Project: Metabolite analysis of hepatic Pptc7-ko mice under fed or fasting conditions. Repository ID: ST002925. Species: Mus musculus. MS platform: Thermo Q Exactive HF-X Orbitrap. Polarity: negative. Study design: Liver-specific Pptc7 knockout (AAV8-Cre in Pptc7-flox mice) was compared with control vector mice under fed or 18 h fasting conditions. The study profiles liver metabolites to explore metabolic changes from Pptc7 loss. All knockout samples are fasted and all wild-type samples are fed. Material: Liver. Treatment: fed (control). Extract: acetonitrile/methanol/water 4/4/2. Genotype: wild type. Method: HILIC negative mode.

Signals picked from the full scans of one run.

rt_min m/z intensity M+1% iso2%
11.29 253.0092 4.8e6 - -
11.29 250.9875 4.7e6 - -
11.29 290.9398 2.2e6 - -
11.29 334.9465 2.2e6 11 -
11.29 274.9800 1.7e6 - -
11.29 152.0014 1.6e6 - -
11.29 522.9203 1.4e6 - -
11.29 478.0897 9.5e5 - -
11.29 744.0836 9.1e5 28 -
11.29 442.9787 8.7e5 - -
11.29 472.0624 8.2e5 - -
11.29 424.9688 7.5e5 - -
11.29 301.0520 6.5e5 - -
11.29 400.9707 6.1e5 - -
11.29 256.9691 5.6e5 - -
11.30 294.9933 1.2e6 - -
11.30 341.0037 7.5e5 - -
11.30 401.0248 6.9e5 - -
11.31 190.0350 4.9e6 - -
11.31 386.0620 2.6e6 - -
11.31 378.0261 2.6e6 - -
11.31 168.9899 2.6e6 - -
11.31 102.0550 2.2e6 - -
11.31 246.9677 2.2e6 - -
11.31 372.9702 7.5e5 - -
11.31 410.0075 7.5e5 - -
11.32 406.0015 4.2e6 - -
11.32 306.9890 4.0e6 - -
11.32 500.9262 2.7e6 - -
11.32 132.9137 1.5e6 - -
11.32 482.9157 1.3e6 32 24
11.32 133.1115 8.9e5 - -
11.32 464.0975 8.6e5 - -
11.32 117.9277 7.1e5 - -
11.32 578.9032 6.0e5 - -
11.32 456.0032 5.9e5 - -
11.33 270.9679 2.3e6 - -
11.33 384.9665 1.7e6 - -
11.33 273.0379 1.5e6 - -
11.33 501.1314 1.1e6 - -
11.33 211.0007 9.2e5 - -
11.33 324.9451 7.8e5 - -
11.33 213.8449 6.9e5 - -
11.34 402.9946 3.0e6 - -
11.34 388.0137 2.9e6 14 -
11.34 140.0109 1.3e6 - -
11.34 130.9564 1.1e6 - -
11.34 395.9993 7.3e5 - -
11.35 604.0699 5.3e6 17 6
11.35 465.9908 3.0e6 23 14
11.35 296.0515 1.1e6 - -
11.35 114.9353 9.6e5 - -
11.35 543.9684 9.2e5 34 15
11.38 304.0607 3.1e6 13 -
11.38 307.1145 1.0e6 - -
11.38 373.8973 8.0e5 - -
11.38 653.1552 7.6e5 37 -
11.38 76.9689 7.4e5 - -
11.39 286.9118 4.3e6 - -
11.39 326.0738 9.7e5 28 -
11.39 393.9041 9.0e5 22 -
11.39 287.9113 7.0e5 - -
11.39 321.1302 5.6e5 - -
11.39 254.0151 5.6e5 - -
11.39 154.9652 5.5e5 - -
11.40 274.8801 7.3e5 - -
11.41 338.0664 8.9e5 - -
11.41 95.9791 8.3e5 - -
11.43 220.0644 1.7e6 15 -
11.44 217.0025 4.6e6 7 -
11.44 252.4906 1.8e6 - -
11.44 145.0497 1.7e6 - -
11.44 426.1616 5.6e5 - -
11.45 210.9311 4.6e6 - -
11.45 201.0249 2.4e6 10 -
11.45 527.9706 2.0e6 11 -
11.45 237.9500 1.5e6 - -
11.45 288.1451 1.5e6 15 -
11.45 396.8649 1.1e6 30 -
11.45 231.0272 6.3e5 - -
11.46 336.8984 3.4e6 - -
11.46 247.0569 1.1e6 11 -
11.46 209.9336 1.1e6 - -
11.46 474.8421 1.0e6 32 21
11.46 414.8753 7.6e5 - -
11.46 334.8964 7.0e5 - -
11.46 293.4857 5.8e5 19 -
11.47 91.0291 1.4e6 - -
11.48 140.9853 9.5e5 - -
11.48 467.0349 6.7e5 - -
11.50 336.9996 4.1e6 10 -
11.50 414.9769 1.9e6 - -
11.50 492.9538 6.7e5 23 -
11.50 300.9784 6.6e5 - -
11.51 252.4849 2.9e6 15 -
11.51 76.9690 8.3e5 - -
11.51 263.4753 6.8e5 - -
11.51 341.0251 6.0e5 - -
11.51 292.9457 5.3e6 - -
11.51 311.9014 3.2e6 - -
11.51 508.8126 2.1e6 40 27
11.51 312.8986 2.1e6 - -
11.51 294.8879 2.1e6 - -
11.51 315.9269 2.0e6 - -
11.51 288.9088 1.8e6 - -
11.51 412.8245 1.5e6 37 -
11.51 469.8852 1.4e6 31 -
11.51 550.7690 1.0e6 45 38
11.51 364.8890 9.8e5 25 -
11.51 293.9450 9.3e5 - -
11.51 295.9200 7.8e5 - -
11.51 312.1089 5.7e5 - -
11.52 174.9538 5.2e6 - -
11.52 430.8352 3.7e6 31 23
11.52 314.9299 3.1e6 - -
11.52 293.8909 3.0e6 - -
11.52 236.9527 2.3e6 - -
11.52 157.0050 1.4e6 - -
11.52 155.9460 1.3e6 13 -
11.52 154.8760 1.2e6 - -
11.52 233.9777 1.1e6 - -
11.52 307.1145 1.1e6 12 -
11.52 254.9607 1.1e6 - -
11.52 234.9754 9.3e5 - -
11.52 448.8459 8.9e5 27 25
11.52 156.9432 8.7e5 - -
11.52 352.8574 8.5e5 26 -
11.52 294.9420 6.7e5 - -
11.52 140.9076 6.5e5 - -
11.52 490.8020 6.4e5 - -
11.53 156.9976 4.4e6 - -
11.53 136.9902 1.9e6 - -
11.53 155.1279 6.0e5 - -
11.53 155.0356 5.4e5 - -
11.54 275.0884 6.9e5 - -
11.54 310.9561 6.6e5 - -
11.55 130.9563 1.0e6 - -
11.55 522.9648 7.9e5 - -
11.55 334.1255 5.8e5 - -
11.56 444.9874 3.9e6 13 -
11.56 400.0215 3.5e6 - -
11.56 518.0052 3.4e6 22 -
11.56 261.0726 2.1e6 - -
11.56 326.9609 1.7e6 - -
11.56 477.9992 1.2e6 - -
11.56 330.9891 1.1e6 - -
11.56 290.0992 9.1e5 - -
11.56 312.9786 7.7e5 - -
11.56 595.9832 7.6e5 - -
11.56 378.0259 6.9e5 - -
11.56 199.0007 6.3e5 - -
11.57 154.9743 4.8e6 - -
11.57 184.9849 3.6e6 - -
11.57 210.0280 3.3e6 - -
11.57 322.9296 2.7e6 - -
11.57 232.9520 2.7e6 - -
11.57 226.9415 2.7e6 - -
11.57 384.0326 2.2e6 14 -
11.57 261.0379 1.8e6 - -
11.57 319.0435 1.6e6 - -
11.57 288.0058 1.5e6 - -
11.57 546.0754 1.4e6 56 -
11.57 236.9874 9.8e5 - -
11.57 98.9727 9.6e5 - -
11.57 262.9627 8.9e5 - -
11.57 148.9636 8.4e5 - -
11.57 274.1296 6.6e5 - -
11.57 214.9414 5.7e5 - -
11.57 397.0201 5.7e5 - -
11.57 361.6048 5.7e5 - -
11.57 478.0870 5.7e5 - -
11.57 339.0152 5.5e5 - -
11.58 156.9355 3.2e6 - -
11.58 519.9940 1.7e6 - -
11.58 579.9613 1.3e6 - -
11.58 174.9876 1.0e6 - -
11.58 482.0094 1.0e6 - -
11.58 387.0103 6.7e5 - -
11.58 384.8855 6.0e5 - -
11.58 420.0215 5.8e5 - -
11.59 460.0279 1.3e6 - -
11.59 402.9946 6.0e5 - -
11.59 324.9183 5.7e5 - -
11.60 316.8756 1.3e6 - -
11.60 158.9245 6.7e5 - -
11.61 392.8565 4.7e6 16 -
11.61 296.8691 4.6e6 - -
11.61 176.9501 2.8e6 - -
11.61 315.8789 2.4e6 19 -
11.61 512.7905 2.2e6 28 -
11.61 452.8235 2.1e6 25 -
11.61 334.8802 1.7e6 - -
11.61 394.8449 1.5e6 - -
11.61 470.8336 1.3e6 27 -
11.61 292.9231 1.2e6 - -
11.61 273.0016 1.2e6 - -
11.61 410.8666 1.1e6 - -
11.61 514.7796 1.1e6 - -
11.61 356.9995 1.0e6 - -
11.61 198.9173 9.6e5 - -
11.61 257.1139 9.2e5 - -
11.61 454.8122 7.9e5 - -
11.61 197.8944 7.9e5 - -
11.61 256.9099 7.2e5 - -
11.61 80.9622 7.1e5 - -
11.61 572.7576 7.0e5 - -
11.61 256.9187 6.9e5 - -
11.61 252.6635 6.3e5 - -
11.61 336.8868 6.1e5 - -
11.61 276.8691 6.0e5 - -
11.61 579.0268 5.9e5 - -
11.62 84.9501 3.7e6 - -
11.62 332.8889 1.6e6 - -
11.62 255.9125 1.1e6 - -
11.62 272.9237 1.1e6 - -
11.62 276.8949 1.1e6 - -
11.62 494.7805 1.0e6 - -
11.62 336.0158 7.9e5 - -
11.62 590.7679 7.8e5 - -
11.62 530.8017 7.2e5 - -
11.62 354.8725 5.9e5 - -
11.62 373.1015 5.8e5 - -
11.64 152.0015 1.5e6 - -
11.64 232.0377 6.0e5 - -
11.65 254.9283 1.7e6 - -
11.65 166.0171 1.5e6 - -
11.65 416.9659 9.4e5 - -
11.65 452.0491 5.6e5 - -
11.66 352.8491 1.7e6 21 -
11.67 274.8722 5.0e6 - -
11.67 111.0077 4.9e6 7 -
11.67 129.0184 1.4e6 - -
11.67 299.1012 1.0e6 - -
11.67 168.0424 8.6e5 - -
11.67 292.0722 7.0e5 - -
11.67 114.9353 6.8e5 - -
11.67 436.0754 6.0e5 - -
11.67 573.2192 6.0e5 - -
11.67 611.1746 5.9e5 - -
11.68 236.9102 3.7e6 - -
11.68 248.9834 3.5e6 - -
11.68 319.0908 3.2e6 11 -
11.68 510.0269 2.7e6 17 -
11.68 165.0396 2.3e6 - -
11.68 135.0289 2.0e6 - -
11.68 173.0084 1.9e6 - -
11.68 209.0297 1.7e6 - -
11.68 398.1194 1.4e6 19 -
11.68 236.9875 1.1e6 - -
11.68 212.9621 1.0e6 - -
11.68 188.9620 1.0e6 - -
11.68 152.9949 9.9e5 - -
11.68 294.9930 8.8e5 - -
11.68 275.8719 8.1e5 - -
11.68 430.0603 7.1e5 - -
11.68 302.1008 5.8e5 - -
11.69 195.0503 3.4e6 7 -
11.69 147.0290 1.8e6 - -
11.69 132.0292 1.0e6 - -
11.69 338.8866 8.4e5 - -
11.69 652.1035 6.7e5 - -
11.69 356.8978 6.3e5 - -
11.70 313.8903 5.1e6 - -
11.70 88.9870 4.9e6 - -
11.70 426.8891 4.0e6 21 20
11.70 115.0027 3.9e6 4 -
11.70 195.9051 3.7e6 7 -
11.70 326.9607 1.3e6 - -
11.70 196.9025 1.1e6 - -
11.70 205.0347 6.7e5 - -
11.70 275.0172 6.5e5 - -
11.70 261.1088 6.4e5 - -
11.70 266.9397 5.9e5 - -
11.71 270.9347 3.0e6 - -
11.71 116.9275 3.0e6 - -
11.71 486.8560 2.8e6 25 19
11.71 314.8880 2.6e6 - -
11.71 336.8983 2.4e6 23 16
11.71 504.8668 2.2e6 22 14
11.71 468.8454 1.9e6 26 -
11.71 432.8234 1.5e6 - -
11.71 450.8348 1.5e6 21 -
11.71 192.9106 1.1e6 - -
11.71 91.0291 1.1e6 - -
11.71 203.0667 9.6e5 - -
11.71 295.8796 9.5e5 - -
11.71 335.9020 7.2e5 - -
11.71 127.0003 6.9e5 - -
11.71 296.8772 6.8e5 - -
11.71 582.8439 6.7e5 - -
11.71 132.9138 6.4e5 - -
11.71 262.9530 6.1e5 - -
11.72 272.8831 3.5e6 - -
11.72 564.8334 7.8e5 - -
11.72 334.8726 7.8e5 - -
11.72 396.8650 6.6e5 - -
11.72 273.8828 6.5e5 - -
11.73 210.9310 2.5e6 - -
11.73 414.9769 2.5e6 15 -
11.73 311.9014 2.1e6 - -
11.73 430.8353 1.6e6 - -
11.73 293.8908 1.6e6 - -
11.73 300.9784 1.0e6 - -
11.73 294.8882 8.6e5 - -
11.73 492.9541 8.6e5 - -
11.73 130.9563 8.4e5 - -
11.73 508.8125 7.9e5 - -
11.73 442.0167 7.7e5 - -
11.73 229.0825 7.5e5 - -
11.73 412.8245 7.2e5 31 21
11.73 274.8802 7.0e5 - -
11.73 510.9645 6.0e5 - -
11.73 350.8605 5.9e5 - -
11.73 334.8960 5.6e5 - -
11.74 286.9118 1.5e6 - -
11.74 288.9089 6.3e5 - -
11.74 209.9336 5.8e5 - -
11.75 230.5294 1.3e6 19 -
11.75 236.9527 1.2e6 21 -
11.75 237.9501 8.6e5 - -
11.75 199.0008 7.2e5 - -
11.75 232.9026 5.5e5 - -
11.75 341.0252 5.4e5 - -
11.76 391.9081 2.5e6 25 17
11.76 314.9297 1.5e6 - -
11.76 315.9269 9.7e5 - -
11.76 356.9993 9.5e5 - -
11.76 469.8853 6.0e5 27 -
11.76 295.9199 5.4e5 - -
11.77 101.0234 2.0e6 - -
11.77 200.0558 8.6e5 - -
11.77 312.8992 8.5e5 - -
11.77 554.1229 5.5e5 - -
11.78 91.0291 1.1e6 - -
11.78 258.0381 7.4e5 - -
11.78 372.8664 6.7e5 - -
11.79 234.9209 2.8e6 - -
11.80 428.0262 2.5e6 14 -
11.80 487.0999 1.6e6 20 -
11.80 74.0237 1.5e6 - -
11.81 334.0259 2.7e6 31 -
11.81 667.0642 2.3e6 31 50
11.81 633.1268 1.7e6 28 11
11.81 705.0204 1.2e6 42 67
11.81 547.1211 1.1e6 22 18
11.81 233.9777 1.1e6 - -
11.81 585.0771 8.2e5 20 23
11.81 658.0823 6.2e5 62 -
11.81 335.0252 6.1e5 - -
11.82 306.0663 4.8e6 24 -
11.82 101.0234 2.1e6 - -
11.82 272.0887 1.0e6 14 -
11.82 174.9610 9.9e5 - -
11.82 304.0607 8.1e5 - -
11.83 411.0289 5.5e5 38 -
11.84 316.0594 4.0e6 25 -
11.84 325.0446 3.3e6 24 -
11.84 157.1160 1.4e6 - -
11.84 671.0837 8.6e5 - -
11.85 335.0374 4.4e6 25 -
11.85 725.0126 3.4e6 27 34
11.85 344.0222 2.9e6 24 -
11.85 709.0403 9.1e5 31 34
11.85 342.0164 8.5e5 - -
11.85 336.0358 8.5e5 - -
11.85 430.0070 7.8e5 32 -
11.85 132.0656 6.1e5 - -
11.85 822.9891 5.6e5 30 54
11.86 162.9390 5.3e6 - -
11.87 85.0033 8.1e5 - -
11.88 156.8870 7.4e5 - -
11.91 157.1159 5.3e6 - -
11.91 309.0874 6.7e5 - -
11.92 144.9726 5.5e5 - -
11.93 157.0253 3.5e6 - -
11.93 428.8563 1.2e6 - -
11.93 292.9237 1.2e6 - -
11.93 187.0008 8.3e5 - -
11.93 468.8868 6.1e5 - -
11.93 252.0387 6.0e5 - -
11.94 330.8793 1.9e6 - -
11.94 355.9192 1.0e6 - -
11.94 552.8963 6.4e5 - -
11.96 156.5076 7.5e5 - -
11.97 139.9746 2.7e6 - -
11.97 466.8886 2.0e6 - -
11.97 408.9111 1.7e6 12 26
11.97 406.8675 1.5e6 16 27
11.97 310.9341 1.5e6 - -
11.97 630.9020 1.4e6 17 41
11.97 744.8530 1.1e6 15 53
11.97 338.9292 1.1e6 - -
11.97 506.8880 1.0e6 - -
11.97 454.9180 9.4e5 - -
11.97 132.9454 8.8e5 - -
11.97 308.8906 8.8e5 - -
11.97 526.8332 7.9e5 - -
11.97 453.8961 7.8e5 - -
11.97 686.8111 6.9e5 - -
11.97 390.9008 6.6e5 - -
